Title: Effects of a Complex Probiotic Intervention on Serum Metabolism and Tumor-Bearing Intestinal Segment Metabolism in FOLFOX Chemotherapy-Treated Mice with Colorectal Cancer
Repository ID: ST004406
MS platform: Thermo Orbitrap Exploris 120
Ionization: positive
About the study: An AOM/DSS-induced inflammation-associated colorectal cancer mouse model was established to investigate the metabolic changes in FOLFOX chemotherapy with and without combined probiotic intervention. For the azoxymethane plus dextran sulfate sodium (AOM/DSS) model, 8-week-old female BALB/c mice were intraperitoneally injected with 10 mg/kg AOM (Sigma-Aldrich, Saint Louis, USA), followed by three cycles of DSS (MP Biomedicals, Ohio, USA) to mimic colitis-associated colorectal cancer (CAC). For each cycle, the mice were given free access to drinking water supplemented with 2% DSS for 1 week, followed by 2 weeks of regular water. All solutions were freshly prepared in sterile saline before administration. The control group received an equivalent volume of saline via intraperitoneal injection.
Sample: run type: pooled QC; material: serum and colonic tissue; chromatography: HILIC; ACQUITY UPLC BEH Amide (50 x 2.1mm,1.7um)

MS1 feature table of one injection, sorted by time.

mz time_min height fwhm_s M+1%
1007.644 1.76 1.5e6 3 52
971.681 1.76 1.2e6 4 44
1009.657 1.76 1.0e6 4 55
955.648 1.76 7.4e5 4 -
957.664 1.76 7.3e5 3 61
1047.674 1.76 6.5e5 5 61
75.061 1.76 5.9e5 6 -
673.529 1.76 5.5e5 6 -
1031.644 1.76 4.8e5 3 -
120.087 1.76 4.5e5 3 -
510.295 1.76 4.4e5 3 -
967.648 1.76 4.2e5 3 -
1065.685 1.76 4.1e5 3 -
1089.681 1.76 2.9e5 3 -
111.091 1.76 2.9e5 28 -
174.148 1.76 2.8e5 3 -
530.324 1.77 2.1e6 6 27
528.308 1.77 1.8e6 5 31
594.449 1.77 1.4e6 5 33
199.001 1.77 1.3e6 26 -
342.263 1.77 8.2e5 5 -
560.309 1.77 7.9e5 5 -
953.633 1.77 5.7e5 4 -
309.090 1.77 5.6e5 7 -
831.692 1.77 5.4e5 6 61
991.610 1.77 4.8e5 4 -
376.222 1.77 3.1e5 8 -
98.975 1.77 3.1e5 15 -
549.279 1.77 2.9e5 5 -
539.399 1.77 2.4e5 3 -
1001.690 1.78 2.3e6 4 48
951.615 1.78 5.3e5 3 -
811.603 1.78 5.2e5 18 -
546.303 1.78 4.5e5 4 -
1005.628 1.78 4.4e5 6 51
558.323 1.78 4.2e5 5 -
89.115 1.78 3.9e5 17 -
628.434 1.78 3.5e5 4 -
380.147 1.78 2.9e5 10 -
540.246 1.78 2.5e5 3 -
542.323 1.80 2.6e6 6 36
999.676 1.80 2.3e6 4 61
707.436 1.80 2.2e6 3 -
975.676 1.80 1.7e6 5 60
455.188 1.80 1.2e6 3 -
941.636 1.80 8.9e5 4 58
965.594 1.80 8.0e5 3 -
627.534 1.80 8.0e5 5 51
989.599 1.80 6.9e5 4 -
538.281 1.80 6.3e5 7 -
120.087 1.80 6.1e5 3 -
829.678 1.80 6.0e5 9 46
887.563 1.80 5.6e5 3 79
446.304 1.80 5.1e5 5 -
996.634 1.80 4.4e5 3 -
116.079 1.80 3.7e5 3 -
103.069 1.80 3.6e5 3 -
749.444 1.80 3.5e5 5 -
610.409 1.80 3.1e5 5 -
1039.669 1.80 2.9e5 7 -
600.401 1.81 3.4e6 4 27
228.097 1.81 2.3e6 4 -
979.604 1.81 1.9e6 3 38
983.642 1.81 1.8e6 4 52
604.432 1.81 1.7e6 5 41
301.285 1.81 1.6e6 4 -
592.434 1.81 1.6e6 5 31
981.624 1.81 1.0e6 5 64
602.417 1.81 9.1e5 5 42
474.296 1.81 5.4e5 5 -
957.627 1.82 2.0e6 3 46
925.602 1.82 1.9e6 4 66
516.299 1.82 1.6e6 4 31
566.418 1.82 1.5e6 5 23
915.619 1.82 1.1e6 5 44
598.386 1.82 7.6e5 4 -
498.288 1.82 7.1e5 5 -
939.580 1.82 6.5e5 4 -
566.307 1.82 6.1e5 3 -
100.179 1.82 5.7e5 3 -
747.428 1.82 5.1e5 3 -
923.584 1.82 4.9e5 3 -
401.275 1.82 4.6e5 3 -
315.109 1.82 4.0e5 32 -
554.254 1.82 3.9e5 5 -
128.082 1.82 3.5e5 34 -
184.078 1.82 3.1e5 8 -
537.402 1.82 2.4e5 4 -
899.587 1.83 3.7e6 3 50
574.386 1.83 3.4e6 4 34
933.628 1.83 2.8e6 3 -
953.588 1.83 2.0e6 4 63
594.484 1.83 2.0e6 5 43
703.540 1.83 1.5e6 5 44
564.402 1.83 1.2e6 4 32
889.604 1.83 1.1e6 4 63
492.307 1.83 1.0e6 5 -
362.113 1.83 9.6e5 5 -
500.253 1.83 7.0e5 5 -
420.287 1.83 7.0e5 4 -
747.602 1.83 6.4e5 4 -
382.258 1.83 5.7e5 4 -
498.414 1.83 5.2e5 5 -
254.117 1.83 3.2e5 4 -
590.454 1.84 3.7e6 3 29
987.676 1.84 3.2e6 4 49
836.542 1.84 3.0e6 5 56
717.554 1.84 2.2e6 5 46
985.658 1.84 1.8e6 6 46
840.574 1.84 1.2e6 4 -
484.279 1.84 1.1e6 5 -
745.585 1.84 1.1e6 5 45
751.462 1.84 8.6e5 3 -
97.288 1.84 8.5e5 3 -
897.569 1.84 5.8e5 3 -
582.377 1.84 5.7e5 3 -
887.583 1.84 5.5e5 3 -
328.248 1.84 5.3e5 9 -
109.575 1.84 5.2e5 3 -
97.400 1.84 4.8e5 3 -
834.525 1.84 4.2e5 3 72
490.269 1.84 4.1e5 5 -
511.386 1.84 3.5e5 3 -
395.256 1.84 2.9e5 4 -
288.155 1.84 2.8e5 5 -
155.009 1.84 2.6e5 4 -
522.313 1.85 1.9e6 4 -
578.453 1.85 1.4e6 5 48
873.571 1.85 1.0e6 3 -
1073.747 1.85 7.9e5 3 -
808.514 1.85 5.7e5 3 -
588.343 1.85 5.4e5 3 -
689.523 1.85 4.5e5 3 -
106.852 1.85 3.7e5 3 -
959.643 1.86 3.6e6 5 61
492.367 1.86 2.1e6 4 30
880.589 1.86 1.4e6 3 -
878.570 1.86 1.3e6 3 -
861.572 1.86 1.1e6 3 -
1071.734 1.86 8.8e5 3 44
602.349 1.86 7.2e5 3 -
552.438 1.86 7.0e5 3 -
1067.702 1.86 6.1e5 3 -
316.248 1.86 5.2e5 3 -
1069.716 1.86 5.0e5 3 -
116.070 1.86 4.5e5 35 -
90.055 1.86 4.4e5 35 -
810.525 1.86 3.9e5 3 -
80.177 1.86 3.9e5 3 -
790.558 1.87 2.6e6 3 36
1043.701 1.87 2.3e6 3 61
582.424 1.87 2.2e6 4 44
788.543 1.87 1.9e6 3 53
852.557 1.87 1.3e6 3 -
534.354 1.87 1.2e6 4 -
580.409 1.87 1.1e6 3 -
472.399 1.87 1.0e6 5 -
947.643 1.87 1.0e6 3 -
532.338 1.87 9.4e5 3 -
490.351 1.87 9.0e5 3 -
131.094 1.87 8.1e5 5 -
854.573 1.87 7.9e5 3 -
650.460 1.87 6.2e5 3 -
606.368 1.87 6.0e5 8 -
1033.719 1.87 5.6e5 3 -
586.328 1.87 5.3e5 3 -
175.119 1.87 3.6e5 5 -
464.336 1.88 3.6e6 3 32
562.422 1.88 3.6e6 5 33
353.232 1.88 2.8e6 5 20
466.352 1.88 2.1e6 4 41
732.395 1.88 1.7e6 3 41
934.633 1.88 1.1e6 5 -
1041.683 1.88 7.2e5 3 -
558.391 1.88 5.9e5 5 -
227.139 1.88 4.5e5 7 -
116.107 1.88 4.4e5 7 -
554.360 1.89 3.4e6 5 36
468.368 1.89 3.3e6 4 25
380.131 1.89 1.3e6 12 -
314.145 1.89 1.1e6 5 -
678.348 1.89 9.2e5 3 -
327.141 1.89 9.0e5 3 -
480.380 1.89 6.8e5 3 -
386.290 1.89 5.7e5 3 -
776.419 1.89 4.9e5 3 -
237.123 1.90 2.7e6 4 -
138.043 1.90 2.2e6 5 -
764.419 1.90 1.4e6 3 -
558.296 1.90 1.2e6 3 -
1031.742 1.90 9.4e5 3 96
342.177 1.90 8.9e5 3 -
505.203 1.90 8.4e5 3 -
314.232 1.90 8.0e5 4 -
384.274 1.90 4.8e5 3 -
574.317 1.90 4.8e5 3 -
307.032 1.90 3.7e5 4 -
382.147 1.90 3.6e5 12 -
554.392 1.92 2.1e6 3 26
1015.671 1.92 1.9e6 3 58
506.324 1.92 1.9e6 4 41
438.319 1.92 1.5e6 3 -
124.086 1.92 1.3e6 4 -
302.207 1.92 1.1e6 3 -
295.165 1.92 1.0e6 5 -
786.402 1.92 9.8e5 3 -
772.385 1.92 9.0e5 3 -
332.096 1.92 8.2e5 11 -
110.186 1.92 8.0e5 3 -
563.246 1.92 5.7e5 4 -
1027.706 1.92 5.5e5 3 -
83.379 1.92 4.5e5 3 -
124.337 1.92 4.5e5 3 -
71.073 1.92 3.0e5 5 -
357.188 1.92 2.6e5 12 -
509.341 1.93 3.0e6 5 -
125.575 1.93 1.0e6 3 -
127.095 1.93 9.7e5 3 -
312.216 1.93 6.6e5 4 -
341.305 1.93 5.8e5 5 -
987.674 1.94 2.5e6 2 -
504.306 1.94 2.3e6 5 31
267.133 1.94 2.1e6 4 -
520.279 1.94 1.7e6 3 -
516.306 1.94 1.3e6 5 33
532.279 1.94 1.2e6 4 -
576.128 1.94 1.0e6 10 38
566.427 1.94 9.9e5 3 -
430.353 1.94 8.3e5 3 -
137.051 1.94 7.0e5 6 -
586.354 1.94 5.3e5 5 -
275.142 1.95 2.1e6 3 -
977.695 1.95 1.6e6 3 -
628.382 1.95 7.8e5 9 -
153.040 1.95 5.3e5 5 -
658.409 1.95 4.5e5 3 -
722.374 1.96 3.5e6 3 34
528.342 1.96 2.0e6 3 30
544.316 1.96 1.6e6 3 -
285.082 1.96 1.4e6 4 -
377.145 1.96 1.4e6 4 -
485.235 1.96 1.0e6 3 -
512.371 1.96 8.2e5 3 -
170.117 1.96 7.8e5 5 -
516.340 1.96 6.5e5 3 -
188.128 1.96 6.0e5 7 -
947.685 1.97 3.2e6 2 -
919.611 1.97 2.4e6 3 -
476.274 1.97 2.2e6 3 -
478.328 1.97 2.0e6 5 -
936.650 1.97 1.5e6 2 -
492.345 1.97 1.3e6 3 41
490.292 1.97 1.1e6 4 -
540.413 1.97 1.1e6 3 -
492.250 1.97 1.0e6 3 -
120.591 1.97 7.1e5 3 -
921.623 1.97 7.0e5 2 -
448.317 1.97 5.7e5 3 -
379.295 1.97 4.8e5 5 -
971.680 1.97 3.9e5 4 -
518.300 1.98 3.5e6 3 26
490.327 1.98 3.0e6 3 26
931.652 1.98 1.9e6 3 -
935.641 1.98 1.3e6 5 -
560.337 1.98 1.1e6 3 -
945.670 1.98 7.7e5 2 -
310.201 1.98 7.5e5 3 -
756.390 1.98 6.5e5 3 -
720.356 1.98 4.2e5 3 -
917.596 1.98 3.9e5 3 -
606.872 1.98 3.8e5 4 -
474.259 1.98 3.4e5 3 -
787.602 1.98 3.3e5 5 -
288.217 1.99 2.2e6 3 -
506.302 1.99 1.9e6 3 25
124.039 1.99 1.6e6 3 -
402.321 1.99 1.5e6 3 -
905.636 1.99 1.4e6 3 -
650.395 1.99 8.3e5 8 57
358.259 1.99 6.6e5 3 -
811.604 1.99 3.9e5 6 -
264.107 1.99 2.9e5 9 -
174.102 1.99 2.6e5 9 -
452.312 2.00 2.8e6 3 24
708.394 2.00 2.6e6 3 39
879.620 2.00 1.4e6 3 -
332.218 2.00 1.4e6 7 16
422.303 2.00 5.9e5 3 -
486.294 2.00 5.3e5 4 -
474.297 2.00 4.9e5 3 -
357.117 2.00 4.1e5 4 -
352.115 2.00 3.3e5 5 -
538.350 2.00 2.9e5 3 -
341.143 2.00 2.8e5 3 -
492.285 2.01 3.2e6 3 24
478.269 2.01 2.9e6 3 27
120.102 2.01 9.7e5 16 -
289.150 2.01 7.1e5 4 -
554.417 2.01 6.7e5 3 -
730.376 2.01 5.9e5 3 -
402.205 2.01 4.6e5 4 -
426.261 2.01 4.0e5 3 -
500.251 2.01 3.9e5 3 -
410.290 2.01 3.8e5 3 -
484.277 2.01 3.5e5 3 -
158.012 2.01 3.0e5 7 -
628.884 2.01 3.0e5 7 -
294.090 2.01 2.6e5 11 -
212.054 2.01 2.4e5 3 -
426.298 2.03 2.5e6 3 21
181.028 2.03 1.8e6 9 -
127.098 2.03 1.8e6 5 -
198.062 2.03 1.1e6 4 -
404.142 2.03 8.5e5 11 -
128.143 2.03 8.4e5 15 -
672.409 2.03 6.6e5 9 68
552.402 2.03 5.3e5 3 -
196.080 2.03 4.6e5 4 -
113.071 2.03 3.9e5 22 -
374.229 2.03 3.1e5 3 -
702.437 2.03 2.5e5 4 -
510.246 2.03 2.5e5 3 -
510.356 2.04 5.8e5 8 -
125.082 2.04 3.6e5 21 -
186.112 2.04 3.5e5 5 -
172.083 2.04 3.4e5 5 -
171.055 2.04 2.7e5 13 -
104.992 2.04 2.7e5 3 -
526.189 2.04 2.4e5 3 -
258.108 2.05 9.4e5 4 -
526.387 2.05 8.7e5 3 -
286.201 2.05 8.1e5 5 19
302.207 2.05 5.0e5 3 -
392.022 2.05 4.2e5 9 -
162.066 2.05 4.0e5 18 -
149.071 2.05 3.7e5 29 -
376.047 2.05 2.8e5 9 -
184.144 2.05 2.6e5 14 -
412.282 2.06 2.0e6 3 -
512.371 2.06 1.1e6 3 -
374.290 2.06 7.1e5 3 -
70.029 2.06 6.3e5 15 -
120.055 2.06 5.7e5 20 -
88.051 2.06 4.3e5 22 -
540.366 2.07 2.4e6 3 27
166.086 2.07 8.5e5 5 -
385.343 2.07 3.5e5 3 -
382.259 2.07 3.2e5 3 -
280.069 2.07 2.6e5 7 -
100.112 2.07 2.5e5 20 -
261.144 2.07 2.4e5 5 -
108.055 2.08 2.5e6 16 -
274.201 2.08 2.5e6 3 14
344.243 2.08 2.0e6 3 20
326.148 2.08 1.2e6 3 -
310.174 2.08 1.2e6 3 -
273.048 2.08 1.1e6 3 -
383.327 2.08 9.9e5 3 -
257.074 2.08 6.9e5 3 -
97.040 2.08 5.6e5 14 -
213.160 2.08 4.3e5 3 -
121.065 2.08 3.7e5 3 -
138.091 2.08 3.1e5 3 -
316.042 2.08 2.6e5 13 -
177.066 2.08 2.5e5 18 -
123.055 2.08 2.4e5 21 -
426.321 2.09 2.9e6 4 27
152.057 2.09 2.9e6 4 6
160.133 2.09 2.3e6 4 8
393.225 2.09 1.8e6 4 21
316.309 2.09 1.6e6 3 41
409.199 2.09 8.0e5 3 21
274.274 2.09 7.2e5 32 20
335.222 2.09 7.1e5 7 20
716.435 2.09 6.7e5 10 66
694.422 2.09 6.1e5 13 69
88.087 2.09 5.6e5 7 -
174.038 2.09 4.8e5 3 -
276.134 2.09 4.6e5 3 -
457.204 2.09 4.6e5 3 -
699.358 2.09 4.5e5 3 34
317.211 2.09 4.0e5 7 -
190.012 2.09 3.9e5 4 -
677.376 2.09 3.8e5 4 48
146.092 2.09 3.5e5 7 -
508.341 2.09 3.3e5 3 -
373.274 2.09 3.2e5 4 -
355.263 2.09 3.1e5 3 -
345.177 2.09 3.1e5 5 -
367.159 2.09 3.0e5 7 -
834.607 2.09 3.0e5 3 57
532.229 2.09 2.6e5 4 -
512.335 2.10 2.6e6 3 26
349.096 2.10 2.4e6 3 17
293.059 2.10 2.2e6 4 11
114.066 2.10 1.7e6 36 -
342.239 2.10 9.3e5 5 18
331.015 2.10 5.5e5 3 -
298.114 2.10 5.4e5 4 -
315.041 2.10 4.4e5 3 -
